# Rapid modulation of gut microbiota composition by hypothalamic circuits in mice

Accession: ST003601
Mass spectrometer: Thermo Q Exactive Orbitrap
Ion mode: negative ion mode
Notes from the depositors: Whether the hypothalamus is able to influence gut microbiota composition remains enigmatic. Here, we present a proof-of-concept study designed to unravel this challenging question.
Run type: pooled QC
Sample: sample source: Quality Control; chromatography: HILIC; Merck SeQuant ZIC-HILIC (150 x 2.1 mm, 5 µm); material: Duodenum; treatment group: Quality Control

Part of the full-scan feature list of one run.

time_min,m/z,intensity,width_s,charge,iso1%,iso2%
29.00,162.8951,4.7e4,174,-,-,-
29.00,222.8303,4.3e4,16,-,-,-
29.00,100.0048,3.8e4,29,-,-,-
29.00,151.9999,3.7e4,61,-,-,-
29.00,280.8539,3.5e4,109,-,-,-
29.00,178.0268,3.4e4,51,-,-,-
29.06,258.8187,7.0e4,99,-,-,-
29.06,160.8362,5.3e4,167,-,-,-
29.06,183.0101,2.4e4,22,-,-,-
29.11,161.8435,2.6e5,170,1,17,-
29.11,146.9727,7.4e4,61,-,-,-
29.11,452.3023,4.3e4,32,-,-,-
29.11,217.8779,4.0e4,26,-,-,-
29.11,112.0166,2.8e4,54,-,-,-
29.16,216.8813,2.5e5,80,-,-,-
29.16,91.0275,2.1e5,87,-,-,-
29.16,303.0833,4.8e4,141,-,-,-
29.16,262.9373,3.0e4,42,-,-,-
29.16,110.0260,2.9e4,48,-,-,-
29.16,247.9885,2.7e4,64,-,-,-
29.22,182.9820,3.4e5,74,-,-,-
29.22,229.9375,4.9e4,193,-,-,-
29.22,168.8331,2.9e4,61,-,-,-
29.27,92.0351,3.4e4,38,-,-,-
29.27,143.0362,2.6e4,26,-,-,-
29.27,61.9752,2.6e4,122,-,-,-
29.32,61.9863,6.9e4,51,-,-,-
29.32,187.8735,5.9e4,26,-,-,-
29.32,191.0203,4.4e4,93,-,-,-
29.32,132.0314,4.2e4,115,-,-,-
29.32,94.0121,3.8e4,48,-,-,-
29.32,144.9786,3.2e4,61,-,-,-
29.32,174.8659,3.2e4,42,-,-,-
29.38,162.8471,3.8e4,22,-,-,-
29.38,210.9695,2.4e4,16,-,-,-
29.38,160.9165,2.2e4,35,-,-,-
29.43,112.9812,5.2e4,26,-,-,-
29.48,91.0145,1.1e5,19,-,-,-
29.48,253.8267,8.3e4,106,-,-,-
29.48,246.9271,4.3e4,122,-,-,-
